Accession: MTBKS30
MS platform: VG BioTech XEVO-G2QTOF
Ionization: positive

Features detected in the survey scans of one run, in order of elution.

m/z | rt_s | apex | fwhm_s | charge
282.247 | 656 | 2.7e2 | 10 | -
482.416 | 656 | 2.3e2 | 8 | -
247.241 | 656 | 2.1e2 | 7 | -
635.435 | 656 | 1.9e2 | 6 | -
311.292 | 656 | 1.8e2 | 6 | -
607.274 | 656 | 1.7e2 | 8 | -
167.105 | 657 | 4.8e2 | 7 | -
526.425 | 657 | 4.6e2 | 9 | -
382.248 | 657 | 3.4e2 | 7 | -
343.229 | 657 | 3.2e2 | 5 | -
395.256 | 657 | 3.1e2 | 3 | -
373.257 | 657 | 3.1e2 | 7 | -
291.194 | 657 | 3.1e2 | 8 | -
163.113 | 657 | 3.1e2 | 11 | -
109.101 | 657 | 2.4e2 | 7 | -
649.396 | 657 | 2.0e2 | 9 | -
411.206 | 657 | 1.7e2 | 10 | -
125.058 | 657 | 1.5e2 | 8 | -
293.202 | 657 | 1.5e2 | 4 | -
303.193 | 657 | 1.5e2 | 8 | -
251.162 | 657 | 1.4e2 | 5 | -
167.033 | 657 | 1.3e2 | 8 | -
678.474 | 657 | 1.2e2 | 9 | -
482.400 | 658 | 4.1e2 | 16 | -
371.259 | 658 | 3.9e2 | 7 | -
570.459 | 658 | 3.7e2 | 13 | -
233.155 | 658 | 3.6e2 | 5 | -
163.109 | 658 | 3.6e2 | 7 | -
591.392 | 658 | 3.4e2 | 7 | -
299.204 | 658 | 3.2e2 | 6 | -
241.212 | 658 | 2.7e2 | 6 | -
399.253 | 658 | 2.6e2 | 11 | -
509.410 | 658 | 2.2e2 | 7 | -
237.217 | 658 | 2.0e2 | 8 | -
249.148 | 658 | 2.0e2 | 10 | -
279.166 | 658 | 1.9e2 | 9 | -
599.642 | 658 | 1.9e2 | 5 | -
269.250 | 658 | 1.9e2 | 13 | -
631.392 | 658 | 1.7e2 | 6 | 1
723.489 | 658 | 1.4e2 | 6 | -
438.376 | 660 | 4.4e2 | 11 | -
394.348 | 660 | 3.2e2 | 5 | -
268.081 | 660 | 3.1e2 | 16 | -
112.087 | 660 | 2.4e2 | 8 | -
377.200 | 660 | 2.0e2 | 8 | -
503.348 | 660 | 1.9e2 | 9 | -
311.228 | 660 | 1.8e2 | 10 | -
746.559 | 660 | 1.6e2 | 23 | -
527.439 | 660 | 1.5e2 | 8 | -
378.361 | 660 | 1.2e2 | 6 | -
289.180 | 660 | 3.3e2 | 8 | -
236.141 | 660 | 2.5e2 | 9 | -
284.328 | 660 | 1.7e2 | 7 | -
665.408 | 660 | 1.5e2 | 11 | -
331.188 | 660 | 1.2e2 | 7 | -
110.020 | 661 | 4.0e2 | 12 | -
382.242 | 661 | 3.0e2 | 8 | -
607.284 | 661 | 2.3e2 | 7 | -
607.306 | 661 | 2.2e2 | 7 | -
130.155 | 661 | 2.0e2 | 13 | -
591.404 | 661 | 1.7e2 | 6 | -
100.076 | 661 | 1.6e2 | 14 | -
375.211 | 661 | 1.3e2 | 10 | -
439.386 | 661 | 1.2e2 | 10 | -
279.234 | 662 | 4.0e2 | 10 | -
297.247 | 662 | 2.8e2 | 10 | -
711.381 | 662 | 1.6e2 | 9 | -
88.077 | 662 | 1.4e2 | 17 | -
365.172 | 662 | 1.2e2 | 6 | -
295.230 | 663 | 3.2e2 | 9 | -
207.156 | 663 | 2.9e2 | 11 | -
547.353 | 663 | 2.4e2 | 5 | -
137.131 | 663 | 2.2e2 | 3 | -
631.406 | 663 | 1.9e2 | 11 | -
221.152 | 663 | 1.9e2 | 7 | -
254.157 | 663 | 1.8e2 | 12 | -
158.152 | 663 | 1.8e2 | 12 | -
309.209 | 663 | 1.4e2 | 12 | -
381.252 | 664 | 2.4e2 | 5 | -
185.115 | 664 | 2.2e2 | 6 | -
295.224 | 664 | 2.1e2 | 27 | -
195.120 | 664 | 2.1e2 | 8 | -
293.216 | 664 | 1.8e2 | 12 | -
392.287 | 664 | 1.3e2 | 6 | -
611.316 | 665 | 2.7e2 | 9 | -
449.115 | 665 | 2.2e2 | 9 | -
182.986 | 665 | 1.8e2 | 8 | -
445.292 | 665 | 1.5e2 | 8 | -
151.098 | 665 | 1.4e2 | 6 | -
182.195 | 665 | 1.3e2 | 7 | -
189.959 | 665 | 2.0e2 | 6 | -
397.234 | 665 | 1.6e2 | 5 | -
279.091 | 668 | 2.5e2 | 7 | -
112.016 | 668 | 3.2e2 | 15 | -
565.152 | 668 | 2.5e2 | 9 | -
265.250 | 668 | 1.8e2 | 6 | -
279.103 | 668 | 1.7e2 | 7 | -
169.084 | 668 | 1.4e2 | 5 | -
391.288 | 669 | 3.6e2 | 4 | -
254.154 | 669 | 3.5e2 | 10 | -
136.021 | 669 | 2.2e2 | 18 | -
235.134 | 669 | 2.0e2 | 7 | -
142.097 | 670 | 3.2e2 | 19 | -
251.188 | 670 | 3.1e2 | 14 | -
309.225 | 670 | 2.0e2 | 12 | -
367.187 | 670 | 1.7e2 | 12 | -
103.954 | 670 | 1.3e2 | 10 | -
637.271 | 671 | 2.9e2 | 5 | -
591.264 | 671 | 1.9e2 | 6 | -
231.102 | 671 | 1.5e2 | 6 | -
198.148 | 671 | 1.5e2 | 5 | -
102.072 | 671 | 1.4e2 | 16 | -
184.138 | 671 | 1.4e2 | 7 | -
679.440 | 671 | 1.4e2 | 15 | -
235.183 | 672 | 4.3e2 | 13 | -
631.238 | 672 | 2.2e2 | 5 | -
236.142 | 672 | 2.0e2 | 4 | -
781.501 | 672 | 1.6e2 | 4 | -
525.222 | 672 | 2.4e2 | 12 | -
142.100 | 672 | 2.1e2 | 9 | -
240.268 | 672 | 1.4e2 | 5 | -
236.961 | 672 | 1.2e2 | 5 | -
415.285 | 673 | 1.7e2 | 9 | -
451.280 | 675 | 3.8e2 | 4 | -
381.242 | 675 | 2.6e2 | 12 | -
385.272 | 675 | 2.5e2 | 6 | -
202.183 | 675 | 1.9e2 | 13 | -
540.456 | 675 | 1.8e2 | 9 | -
452.391 | 675 | 1.5e2 | 5 | -
347.317 | 675 | 1.4e2 | 5 | -
354.415 | 676 | 4.0e2 | 6 | -
547.365 | 676 | 1.6e2 | 6 | -
334.054 | 676 | 1.4e2 | 5 | -
399.193 | 676 | 1.3e2 | 6 | -
716.557 | 676 | 1.2e2 | 6 | -
242.284 | 676 | 2.6e2 | 21 | -
365.166 | 676 | 2.4e2 | 6 | -
693.464 | 676 | 1.8e2 | 11 | -
605.416 | 676 | 1.4e2 | 8 | -
653.366 | 676 | 1.3e2 | 7 | -
139.988 | 676 | 1.3e2 | 6 | -
829.492 | 677 | 3.3e2 | 10 | -
184.987 | 677 | 2.5e2 | 11 | -
367.194 | 677 | 1.9e2 | 4 | -
170.099 | 677 | 1.8e2 | 7 | -
831.486 | 677 | 1.7e2 | 2 | -
129.064 | 677 | 1.6e2 | 7 | -
649.442 | 677 | 1.5e2 | 8 | -
561.380 | 677 | 1.4e2 | 8 | -
566.155 | 677 | 1.2e2 | 6 | -
70.065 | 677 | 1.2e2 | 15 | -
112.088 | 678 | 4.4e2 | 3 | -
565.133 | 678 | 2.4e2 | 6 | -
424.304 | 678 | 2.3e2 | 4 | -
353.210 | 678 | 1.7e2 | 12 | -
135.081 | 678 | 1.4e2 | 11 | -
130.158 | 678 | 3.8e2 | 8 | -
479.283 | 678 | 3.5e2 | 5 | -
231.095 | 678 | 2.0e2 | 7 | -
336.054 | 678 | 1.5e2 | 6 | -
503.340 | 678 | 1.3e2 | 3 | -
615.394 | 679 | 2.3e2 | 6 | -
182.190 | 679 | 2.3e2 | 11 | -
112.020 | 679 | 1.6e2 | 7 | -
601.426 | 679 | 1.6e2 | 13 | -
661.408 | 680 | 4.6e2 | 10 | -
225.171 | 680 | 4.4e2 | 8 | -
207.156 | 680 | 4.0e2 | 11 | -
171.154 | 680 | 3.3e2 | 7 | -
235.178 | 680 | 2.7e2 | 8 | -
195.122 | 680 | 1.6e2 | 16 | -
142.095 | 680 | 2.6e2 | 3 | -
284.331 | 680 | 2.5e2 | 7 | -
184.130 | 680 | 2.4e2 | 7 | -
381.173 | 680 | 2.3e2 | 13 | -
526.224 | 680 | 2.3e2 | 13 | -
233.081 | 680 | 1.8e2 | 11 | -
511.271 | 680 | 1.7e2 | 8 | -
567.156 | 680 | 1.3e2 | 8 | -
367.189 | 681 | 4.5e2 | 13 | -
171.145 | 681 | 4.3e2 | 6 | -
349.175 | 681 | 3.8e2 | 8 | -
236.965 | 681 | 2.5e2 | 13 | -
351.188 | 681 | 2.5e2 | 25 | -
391.286 | 681 | 2.0e2 | 7 | -
158.120 | 681 | 1.9e2 | 15 | -
102.092 | 681 | 1.4e2 | 30 | -
459.316 | 681 | 1.4e2 | 8 | -
279.097 | 683 | 1.8e2 | 10 | -
297.240 | 683 | 1.4e2 | 4 | -
639.275 | 684 | 4.1e2 | 7 | -
347.184 | 684 | 1.8e2 | 19 | -
623.280 | 685 | 2.7e2 | 6 | -
143.125 | 685 | 1.8e2 | 16 | -
640.292 | 685 | 1.5e2 | 3 | -
115.089 | 685 | 1.3e2 | 8 | -
189.959 | 686 | 1.9e2 | 20 | -
353.207 | 686 | 1.9e2 | 10 | -
246.118 | 686 | 1.7e2 | 8 | -
202.181 | 687 | 2.8e2 | 7 | -
275.130 | 687 | 2.0e2 | 9 | -
631.110 | 687 | 2.0e2 | 9 | 1
191.959 | 687 | 2.0e2 | 23 | -
170.100 | 687 | 1.5e2 | 4 | -
326.377 | 687 | 1.5e2 | 9 | -
236.143 | 688 | 3.5e2 | 13 | -
235.182 | 688 | 1.9e2 | 6 | -
383.179 | 688 | 1.5e2 | 7 | -
234.959 | 688 | 1.5e2 | 9 | -
349.170 | 689 | 3.4e2 | 6 | -
610.196 | 689 | 1.2e2 | 10 | -
349.179 | 691 | 3.7e2 | 10 | -
565.134 | 691 | 3.6e2 | 8 | -
242.287 | 691 | 2.9e2 | 12 | -
184.983 | 691 | 2.1e2 | 12 | -
281.244 | 691 | 1.8e2 | 8 | -
279.158 | 692 | 4.6e2 | 5 | -
855.563 | 692 | 3.9e2 | 11 | -
534.821 | 692 | 1.9e2 | 11 | -
112.085 | 692 | 1.8e2 | 30 | -
103.131 | 692 | 1.2e2 | 11 | -
985.627 | 693 | 4.4e2 | 7 | 1
371.317 | 693 | 2.7e2 | 4 | -
409.271 | 694 | 4.2e2 | 6 | -
876.654 | 694 | 3.3e2 | 8 | 1
899.585 | 694 | 3.0e2 | 8 | 1
501.835 | 694 | 2.4e2 | 6 | -
744.576 | 695 | 3.9e2 | 8 | -
876.671 | 695 | 3.2e2 | 7 | -
700.569 | 695 | 3.2e2 | 10 | -
723.473 | 695 | 2.1e2 | 13 | -
613.508 | 695 | 2.0e2 | 9 | -
149.018 | 695 | 1.9e2 | 5 | -
103.955 | 695 | 1.6e2 | 17 | -
586.454 | 696 | 4.9e2 | 6 | -
741.339 | 696 | 4.6e2 | 8 | -
832.625 | 696 | 3.3e2 | 11 | -
680.364 | 696 | 2.9e2 | 5 | -
899.606 | 696 | 2.8e2 | 7 | -
158.118 | 696 | 2.2e2 | 13 | -
182.192 | 696 | 2.1e2 | 8 | -
565.158 | 696 | 1.7e2 | 8 | -
349.176 | 698 | 4.4e2 | 13 | -
680.339 | 698 | 4.0e2 | 4 | -
546.378 | 698 | 3.7e2 | 8 | 1
480.423 | 698 | 3.3e2 | 6 | -
781.368 | 698 | 2.8e2 | 7 | -
764.510 | 698 | 2.8e2 | 9 | -
527.229 | 698 | 2.1e2 | 10 | -
436.401 | 698 | 1.6e2 | 9 | -
468.784 | 698 | 1.6e2 | 8 | -
284.327 | 698 | 1.5e2 | 11 | -
207.153 | 698 | 1.5e2 | 15 | -
469.275 | 698 | 1.3e2 | 7 | -
653.294 | 698 | 1.3e2 | 5 | -
722.478 | 699 | 4.1e2 | 4 | -
479.834 | 699 | 2.7e2 | 11 | -
317.128 | 699 | 1.6e2 | 9 | -
409.177 | 699 | 1.5e2 | 13 | -
525.233 | 700 | 4.4e2 | 13 | -
678.457 | 701 | 3.1e2 | 3 | -
363.154 | 701 | 1.8e2 | 3 | -
596.519 | 701 | 1.5e2 | 4 | -
132.138 | 701 | 1.4e2 | 9 | -
375.213 | 701 | 1.3e2 | 25 | -
391.286 | 702 | 3.0e2 | 9 | -
634.422 | 702 | 1.5e2 | 7 | -
351.193 | 702 | 4.7e2 | 27 | -
233.081 | 702 | 2.8e2 | 8 | -
941.640 | 702 | 2.7e2 | 3 | -
207.160 | 702 | 2.7e2 | 7 | -
420.320 | 702 | 1.8e2 | 7 | -
799.473 | 702 | 1.6e2 | 3 | -
832.650 | 702 | 1.3e2 | 4 | -
338.333 | 702 | 1.2e2 | 5 | -
381.164 | 703 | 3.7e2 | 9 | -
568.476 | 703 | 2.5e2 | 2 | -
421.256 | 703 | 2.3e2 | 7 | -
811.524 | 703 | 1.6e2 | 7 | -
459.274 | 703 | 1.3e2 | 7 | -
349.181 | 704 | 4.4e2 | 7 | -
633.440 | 704 | 2.9e2 | 7 | -
240.158 | 704 | 2.8e2 | 4 | -
225.167 | 704 | 2.1e2 | 14 | -
385.200 | 704 | 1.7e2 | 2 | -
331.153 | 704 | 1.6e2 | 9 | -
363.144 | 704 | 1.6e2 | 6 | -
321.130 | 704 | 1.2e2 | 15 | -
365.172 | 704 | 2.8e2 | 14 | -
187.124 | 704 | 2.7e2 | 9 | -
413.173 | 704 | 2.6e2 | 7 | -
607.283 | 704 | 2.5e2 | 7 | -
589.399 | 704 | 2.3e2 | 7 | -
347.181 | 704 | 2.0e2 | 10 | -
409.157 | 704 | 1.6e2 | 7 | -
335.198 | 705 | 4.7e2 | 21 | -
458.273 | 705 | 2.9e2 | 5 | -
677.454 | 705 | 2.3e2 | 4 | -
525.207 | 705 | 1.9e2 | 15 | -
142.098 | 705 | 1.7e2 | 9 | -
60.044 | 705 | 1.5e2 | 5 | -
425.160 | 705 | 1.5e2 | 5 | -
153.141 | 707 | 4.5e2 | 11 | -
207.156 | 707 | 3.0e2 | 8 | -
235.182 | 707 | 2.7e2 | 8 | -
234.962 | 707 | 2.1e2 | 6 | -
607.292 | 707 | 2.0e2 | 4 | -
254.156 | 708 | 4.1e2 | 7 | -
189.961 | 708 | 1.8e2 | 5 | -
191.960 | 708 | 1.8e2 | 6 | -
180.990 | 708 | 1.6e2 | 13 | -
122.927 | 708 | 1.6e2 | 7 | -
637.428 | 708 | 1.5e2 | 13 | -
441.257 | 708 | 1.5e2 | 6 | -
273.111 | 708 | 1.2e2 | 6 | -
353.207 | 708 | 3.2e2 | 11 | -
136.023 | 708 | 2.2e2 | 10 | -
200.167 | 708 | 1.6e2 | 9 | -
639.409 | 708 | 1.5e2 | 5 | -
637.403 | 709 | 3.8e2 | 11 | -
525.231 | 709 | 2.7e2 | 11 | -
236.139 | 709 | 2.7e2 | 7 | -
337.216 | 709 | 2.2e2 | 6 | -
184.982 | 709 | 1.9e2 | 6 | -
121.067 | 709 | 1.7e2 | 4 | -
110.524 | 709 | 1.5e2 | 13 | -
765.495 | 709 | 1.4e2 | 12 | -
897.568 | 709 | 1.3e2 | 6 | -
279.096 | 710 | 2.3e2 | 8 | -
853.550 | 710 | 1.8e2 | 3 | -
749.420 | 711 | 2.8e2 | 6 | -
781.405 | 711 | 2.2e2 | 6 | -
186.983 | 711 | 1.6e2 | 17 | -
275.125 | 711 | 1.2e2 | 13 | -
809.417 | 712 | 3.2e2 | 4 | -
789.483 | 712 | 2.8e2 | 6 | -
415.232 | 712 | 2.2e2 | 8 | -
335.257 | 712 | 2.0e2 | 7 | -
821.588 | 712 | 1.3e2 | 8 | -
171.153 | 714 | 3.2e2 | 7 | -
240.162 | 714 | 2.4e2 | 13 | -
817.489 | 714 | 2.2e2 | 9 | -
525.212 | 714 | 2.2e2 | 10 | -
897.447 | 714 | 1.9e2 | 8 | -
770.382 | 714 | 1.7e2 | 8 | -
149.020 | 714 | 1.4e2 | 15 | -
849.461 | 714 | 1.4e2 | 8 | -
136.019 | 715 | 1.3e2 | 8 | -
235.180 | 716 | 2.3e2 | 5 | -
183.989 | 717 | 1.9e2 | 9 | -
112.017 | 717 | 1.9e2 | 10 | -
483.295 | 717 | 1.4e2 | 5 | -
611.359 | 717 | 1.2e2 | 8 | -
334.052 | 717 | 1.2e2 | 14 | -
504.302 | 718 | 4.8e2 | 8 | -
381.164 | 718 | 1.8e2 | 7 | -
526.322 | 718 | 4.1e2 | 6 | 2
881.569 | 718 | 3.1e2 | 6 | -
926.644 | 718 | 2.8e2 | 9 | -
751.519 | 718 | 2.3e2 | 7 | -
548.335 | 718 | 2.1e2 | 12 | -
246.117 | 718 | 2.1e2 | 6 | -
860.659 | 718 | 1.9e2 | 4 | -
181.989 | 718 | 1.6e2 | 9 | -
251.182 | 718 | 1.6e2 | 14 | -
383.190 | 718 | 1.5e2 | 8 | -
290.143 | 718 | 1.2e2 | 11 | -
504.811 | 719 | 4.0e2 | 5 | -
1013.684 | 719 | 2.1e2 | 6 | -
102.074 | 719 | 1.7e2 | 4 | -
415.190 | 720 | 2.0e2 | 5 | -
548.830 | 720 | 2.0e2 | 9 | -
130.162 | 721 | 3.8e2 | 4 | -
728.586 | 721 | 3.6e2 | 7 | -
505.306 | 721 | 2.7e2 | 10 | -
706.498 | 721 | 2.6e2 | 6 | -
482.294 | 721 | 2.5e2 | 7 | -
191.963 | 721 | 2.3e2 | 15 | -
640.530 | 721 | 2.1e2 | 5 | -
355.412 | 721 | 1.7e2 | 9 | -
109.022 | 721 | 1.6e2 | 9 | -
772.629 | 721 | 1.6e2 | 5 | -
122.926 | 721 | 1.3e2 | 5 | -
353.221 | 721 | 1.2e2 | 8 | -
115.085 | 721 | 1.2e2 | 11 | -
882.616 | 723 | 4.1e2 | 7 | -
706.514 | 723 | 2.8e2 | 5 | -
772.608 | 723 | 2.6e2 | 8 | -
684.555 | 723 | 2.5e2 | 6 | -
381.172 | 723 | 1.9e2 | 9 | -
526.333 | 723 | 1.5e2 | 6 | -
529.381 | 724 | 3.2e2 | 10 | -
236.146 | 724 | 2.9e2 | 15 | -
574.421 | 724 | 2.8e2 | 4 | -
493.842 | 724 | 2.4e2 | 11 | -
926.600 | 724 | 2.3e2 | 5 | -
839.557 | 724 | 1.7e2 | 4 | -
640.547 | 724 | 1.5e2 | 7 | -
617.443 | 724 | 4.8e2 | 10 | -
485.360 | 724 | 4.6e2 | 2 | -
